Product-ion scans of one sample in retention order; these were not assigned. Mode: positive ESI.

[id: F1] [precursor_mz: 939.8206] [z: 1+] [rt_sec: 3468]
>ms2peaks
603.614[100]
604.319[4]
621.705[7]
885.347[6]
885.971[83]
903.298[7]
903.959[10]
920.489[6]
921.864[97]

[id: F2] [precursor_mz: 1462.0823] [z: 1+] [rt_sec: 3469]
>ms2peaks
93.080[5]
110.002[5]
119.111[5]
120.120[6]
131.097[5]
131.965[5]
145.977[6]
184.072[9]
265.253[7]
286.934[5]
287.081[7]
288.797[6]
298.762[6]
315.387[6]
322.001[6]
356.244[7]
373.114[6]
401.487[7]
407.071[7]
411.017[6]
411.681[7]
577.521[59]
603.532[100]
695.357[6]
913.630[6]
937.359[6]
1140.681[6]
1151.326[15]
1300.824[16]
1304.208[7]

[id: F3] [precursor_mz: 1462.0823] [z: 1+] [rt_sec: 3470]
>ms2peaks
577.612[74]
603.631[100]
718.607[44]
744.026[9]
744.676[58]

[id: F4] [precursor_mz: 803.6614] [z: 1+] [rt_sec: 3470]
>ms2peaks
184.040[100]
744.718[8]
745.637[16]
785.710[15]

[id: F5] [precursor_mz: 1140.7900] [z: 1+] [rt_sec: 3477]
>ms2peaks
336.378[20]
440.534[19]
512.402[11]
538.535[100]
539.452[6]
564.501[26]
566.287[11]
617.577[10]
635.882[5]
636.890[36]
654.798[24]
687.654[5]
762.593[21]
786.745[7]
816.938[24]
828.984[10]
841.069[10]
978.930[39]
1080.992[30]
1086.807[20]
1099.203[15]
1101.947[4]
1105.162[21]
1122.998[43]
1124.195[39]

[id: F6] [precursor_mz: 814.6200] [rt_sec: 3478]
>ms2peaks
184.034[100]
185.027[24]
186.003[8]
629.657[14]
755.620[5]

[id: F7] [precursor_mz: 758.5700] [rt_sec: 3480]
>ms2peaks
184.055[100]
603.625[16]
617.652[12]

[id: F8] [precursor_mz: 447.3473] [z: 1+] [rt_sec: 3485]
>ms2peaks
85.063[17]
99.087[15]
141.060[60]
149.037[6]
289.065[100]
307.250[31]
429.512[6]
431.125[8]

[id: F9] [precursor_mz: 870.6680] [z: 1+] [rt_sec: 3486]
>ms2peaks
184.073[100]
294.089[76]
307.263[28]
309.279[34]
685.612[7]

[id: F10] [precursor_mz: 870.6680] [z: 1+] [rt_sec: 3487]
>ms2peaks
294.109[22]
307.267[10]
309.332[16]
508.519[8]
611.601[6]
685.714[100]
812.788[19]
852.799[18]

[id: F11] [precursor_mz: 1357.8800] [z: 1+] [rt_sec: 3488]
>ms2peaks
264.286[5]
449.679[7]
669.190[14]
748.711[10]
759.858[35]
760.683[100]
762.045[25]
772.633[15]
775.042[21]
786.427[24]
788.016[86]
788.768[80]
793.958[14]
814.765[39]
827.508[9]
928.574[25]
939.826[29]
944.981[11]
992.991[36]
994.062[11]
1033.754[11]
1136.892[25]
1154.954[44]
1155.879[16]
1184.912[33]
1198.237[27]
1239.952[36]
1298.577[84]
1315.098[16]
1337.163[9]
1339.316[49]
1340.265[45]

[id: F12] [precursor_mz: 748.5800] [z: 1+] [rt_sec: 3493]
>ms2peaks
184.085[100]
605.658[19]
606.693[11]
607.670[50]
705.618[27]

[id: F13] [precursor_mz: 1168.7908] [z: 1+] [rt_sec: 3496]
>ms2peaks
265.199[23]
300.332[24]
554.092[20]
558.328[31]
564.450[17]
566.539[10]
589.227[16]
595.433[10]
603.687[16]
628.095[22]
642.649[5]
665.016[12]
682.938[52]
727.689[9]
778.717[38]
808.792[19]
844.793[39]
995.850[13]
1005.974[40]
1006.989[100]
1081.088[6]
1109.137[14]
1138.991[19]
1151.088[23]

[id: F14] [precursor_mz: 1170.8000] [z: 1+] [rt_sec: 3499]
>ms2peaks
301.279[6]
478.495[5]
527.394[33]
536.648[10]
542.358[26]
562.092[14]
589.673[8]
664.620[42]
666.843[26]
682.752[16]
683.946[15]
684.890[29]
761.906[9]
786.603[29]
808.876[11]
810.904[56]
817.848[6]
845.981[54]
846.989[22]
926.822[36]
996.118[8]
1008.875[100]
1009.665[37]
1030.050[21]
1052.972[22]
1106.476[9]
1110.294[21]
1111.987[24]
1140.364[20]
1152.224[22]
1153.150[53]
1153.888[21]

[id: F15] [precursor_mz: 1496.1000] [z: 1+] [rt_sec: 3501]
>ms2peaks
363.377[10]
390.364[24]
603.623[100]
611.751[6]
629.665[60]
726.740[15]
733.786[4]
734.798[44]
735.714[44]
736.779[14]
744.708[70]
748.900[11]
749.802[9]
751.765[10]
752.708[73]
760.787[39]
761.735[61]
762.812[14]
770.515[43]
775.127[6]
775.835[10]
918.850[5]
993.046[23]
1437.379[4]

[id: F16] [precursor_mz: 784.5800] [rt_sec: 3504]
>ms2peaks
184.057[100]
600.656[5]
641.807[5]
642.777[9]
643.698[48]
724.627[38]
725.622[22]
726.706[5]

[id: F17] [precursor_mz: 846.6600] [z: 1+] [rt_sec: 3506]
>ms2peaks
184.048[20]
508.475[5]
587.686[8]
659.812[12]
660.769[17]
661.699[100]
760.689[6]
787.685[17]
788.765[14]
828.816[14]

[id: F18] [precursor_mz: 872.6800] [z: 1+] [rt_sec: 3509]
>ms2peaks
184.087[8]
508.519[10]
605.552[15]
613.719[9]
685.759[4]
687.016[14]
687.752[100]
786.233[7]
786.851[51]
787.735[12]
812.724[11]
813.800[16]
814.804[26]
854.787[20]
855.741[7]

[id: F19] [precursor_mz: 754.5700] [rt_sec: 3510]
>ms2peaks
363.339[17]
364.313[33]
365.318[21]
390.340[69]
391.315[100]
392.301[58]
613.743[10]
695.561[8]
736.673[36]

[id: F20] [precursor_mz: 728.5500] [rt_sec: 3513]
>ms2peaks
363.360[17]
364.327[99]
365.300[100]
366.277[33]
388.316[4]
389.294[6]
390.320[17]
391.338[13]
392.417[6]
587.612[29]
709.696[17]
710.651[30]

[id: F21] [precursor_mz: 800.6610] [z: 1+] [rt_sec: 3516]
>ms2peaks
184.011[100]
184.917[7]
638.678[92]
659.716[11]
741.598[18]
782.893[7]

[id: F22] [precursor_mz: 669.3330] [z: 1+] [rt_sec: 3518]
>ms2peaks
295.276[100]
340.028[33]
552.779[5]
650.739[43]
651.941[73]
652.546[85]

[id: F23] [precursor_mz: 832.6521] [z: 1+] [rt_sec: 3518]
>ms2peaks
146.982[12]
184.073[100]
185.077[17]
186.078[7]
246.089[18]
649.514[20]

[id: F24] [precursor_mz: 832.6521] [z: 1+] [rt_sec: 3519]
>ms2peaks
184.141[18]
246.185[10]
281.066[5]
355.142[23]
468.495[8]
494.401[13]
504.543[5]
612.732[7]
646.627[11]
647.713[44]
649.687[25]
691.826[11]
754.698[5]
773.071[24]
773.772[100]
774.807[29]
789.632[6]
814.796[53]
815.750[13]

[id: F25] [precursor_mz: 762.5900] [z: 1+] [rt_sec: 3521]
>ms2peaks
184.096[100]
185.067[27]
186.085[10]

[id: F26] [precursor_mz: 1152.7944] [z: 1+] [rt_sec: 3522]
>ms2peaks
283.280[8]
497.346[5]
540.507[5]
566.029[12]
613.599[5]
630.421[7]
631.599[6]
646.980[11]
648.856[5]
649.693[10]
664.667[14]
665.933[50]
666.860[100]
778.365[5]
827.131[5]
827.885[13]
828.884[37]
875.830[6]
989.412[7]
990.156[16]
990.998[89]
991.925[6]
1097.046[4]

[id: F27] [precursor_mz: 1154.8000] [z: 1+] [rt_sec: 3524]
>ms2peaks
289.289[8]
311.347[28]
385.188[12]
472.223[7]
500.366[6]
526.453[8]
544.473[7]
552.426[7]
650.699[15]
655.590[5]
666.127[10]
667.744[29]
668.831[89]
710.784[9]
764.550[4]
786.919[7]
788.012[6]
807.983[9]
812.846[24]
813.930[100]
815.278[6]
818.679[5]
827.952[6]
828.842[11]
829.830[13]
858.710[18]
887.151[7]
888.765[16]
974.863[25]
992.939[19]
1081.021[4]
1096.710[8]
1110.643[6]
1118.879[15]
1137.009[25]
1138.788[5]

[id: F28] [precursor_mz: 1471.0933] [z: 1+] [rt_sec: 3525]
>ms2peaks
364.370[7]
390.373[5]
603.677[15]
604.657[18]
605.721[11]
629.663[100]
702.631[19]
726.708[5]
727.686[9]
728.782[5]
744.833[9]
745.710[12]
746.742[6]
770.082[14]
770.739[69]
993.008[6]

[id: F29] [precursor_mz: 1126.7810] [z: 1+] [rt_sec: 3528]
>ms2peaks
267.215[4]
300.326[4]
421.400[7]
480.663[8]
498.485[100]
499.453[5]
516.504[5]
522.328[6]
539.382[16]
640.867[20]
777.856[6]
802.900[18]
813.496[12]
829.781[7]
947.054[6]
963.559[4]
965.089[8]
974.635[4]
986.169[17]
1109.037[17]

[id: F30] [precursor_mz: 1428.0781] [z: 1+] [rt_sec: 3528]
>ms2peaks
364.282[34]
390.255[17]
561.658[10]
585.807[8]
684.697[6]
702.675[48]
708.678[5]
726.598[100]
752.702[16]
924.911[17]
949.089[15]
974.962[8]

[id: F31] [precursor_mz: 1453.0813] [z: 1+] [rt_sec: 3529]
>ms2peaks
363.326[9]
364.311[16]
390.327[31]
561.683[8]
611.650[11]
702.672[36]
719.776[6]
726.725[9]
727.642[13]
728.683[5]
734.718[7]
752.651[100]
950.989[12]
974.989[13]
1000.976[5]

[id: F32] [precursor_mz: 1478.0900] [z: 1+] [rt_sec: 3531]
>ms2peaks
364.354[13]
390.345[26]
486.411[8]
585.711[7]
611.664[12]
718.643[55]
719.591[4]
726.664[78]
732.738[23]
733.916[9]
734.800[9]
744.833[10]
745.790[8]
746.769[5]
752.630[100]
758.765[6]
759.796[5]
760.646[66]
774.725[17]
901.769[6]
943.886[5]
974.948[33]
1419.296[9]

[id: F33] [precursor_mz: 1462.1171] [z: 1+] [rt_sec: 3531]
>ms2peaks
577.742[9]
593.636[5]
603.700[12]
617.727[11]
618.678[23]
619.777[8]
703.827[5]
718.702[70]
729.707[4]
732.799[27]
744.152[9]
744.757[100]
758.816[20]
759.706[14]
760.649[45]
902.190[4]
983.160[4]
1318.206[5]
1387.847[5]
1403.323[8]

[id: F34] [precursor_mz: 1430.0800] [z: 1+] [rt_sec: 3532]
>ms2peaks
339.330[8]
363.432[12]
364.222[72]
365.224[26]
390.340[32]
391.364[6]
487.394[4]
561.722[13]
562.676[5]
563.645[5]
585.542[10]
586.646[18]
587.739[14]
685.514[4]
686.645[7]
702.587[67]
703.615[35]
704.659[34]
709.643[5]
726.656[64]
727.738[100]
728.679[73]
729.484[8]
752.695[11]
753.766[11]
754.803[7]
925.968[12]
926.924[22]
949.007[5]
949.928[11]
951.051[25]
976.016[6]
976.944[5]

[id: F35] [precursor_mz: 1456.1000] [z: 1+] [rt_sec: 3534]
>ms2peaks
339.402[4]
363.363[7]
364.307[21]
365.363[10]
390.349[40]
391.327[28]
562.692[6]
563.693[7]
612.750[11]
613.735[8]
702.662[21]
703.656[34]
704.740[13]
724.859[6]
729.686[6]
734.759[8]
751.881[6]
752.660[73]
753.639[100]
754.659[81]
951.952[8]
953.015[20]
975.954[17]
976.978[16]

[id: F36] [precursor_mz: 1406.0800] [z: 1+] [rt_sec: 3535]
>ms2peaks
340.383[8]
364.298[31]
365.380[18]
390.347[13]
391.385[11]
462.532[5]
561.599[15]
562.687[18]
563.732[8]
685.579[7]
701.658[7]
702.694[60]
703.693[100]
704.757[51]
925.351[5]
925.992[25]
927.016[25]
951.975[7]
953.052[8]

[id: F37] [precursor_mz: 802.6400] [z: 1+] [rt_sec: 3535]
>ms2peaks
184.051[100]
185.004[24]
186.032[8]
617.691[9]
661.738[4]
743.759[10]
744.676[17]
784.716[17]

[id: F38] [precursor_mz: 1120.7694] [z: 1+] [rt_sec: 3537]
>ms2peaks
245.196[16]
456.292[27]
491.303[20]
493.882[15]
500.362[31]
518.443[12]
522.549[19]
534.467[9]
535.537[16]
556.132[9]
561.383[35]
613.739[5]
615.839[62]
616.877[19]
617.902[10]
633.699[13]
683.079[17]
760.751[22]
779.061[79]
814.707[76]
854.896[11]
1006.655[35]
1023.103[16]
1050.079[33]
1061.016[21]
1085.108[42]
1100.888[42]
1103.052[100]

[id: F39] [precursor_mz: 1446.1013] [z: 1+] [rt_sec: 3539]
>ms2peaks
364.354[5]
603.635[100]
629.678[5]
702.603[20]
744.563[77]
966.919[9]

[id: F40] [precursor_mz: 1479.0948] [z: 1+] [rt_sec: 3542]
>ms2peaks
339.318[11]
363.355[10]
364.359[5]
389.451[4]
390.319[50]
391.398[4]
587.659[12]
611.666[10]
710.680[5]
718.726[18]
719.744[24]
720.742[41]
726.744[8]
727.746[12]
728.674[61]
733.729[5]
734.768[7]
735.765[8]
744.852[4]
746.718[5]
752.659[100]
753.576[13]
754.727[8]
760.703[50]
761.720[14]
762.764[7]
774.797[10]
778.844[18]
903.955[5]
975.853[5]
976.948[14]
1000.931[22]
1421.359[5]

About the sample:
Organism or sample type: Homo sapiens
Acquired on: LTQ Orbitrap Velos
Study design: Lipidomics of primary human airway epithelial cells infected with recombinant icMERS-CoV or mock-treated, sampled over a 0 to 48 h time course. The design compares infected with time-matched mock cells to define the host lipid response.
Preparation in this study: MPLEx chloroform/methanol extraction of cells; lipid (organic) phase dried and analysed by reversed-phase LC-MS/MS on LTQ Orbitrap Velos, positive mode, HSS T3 column.
Material: primary human airway epithelial cells
Method: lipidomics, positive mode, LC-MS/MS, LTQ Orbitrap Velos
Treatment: icMERS-CoV infection
Time: 36 h
Extract: MPLEx chloroform/methanol, lipid phase
Title: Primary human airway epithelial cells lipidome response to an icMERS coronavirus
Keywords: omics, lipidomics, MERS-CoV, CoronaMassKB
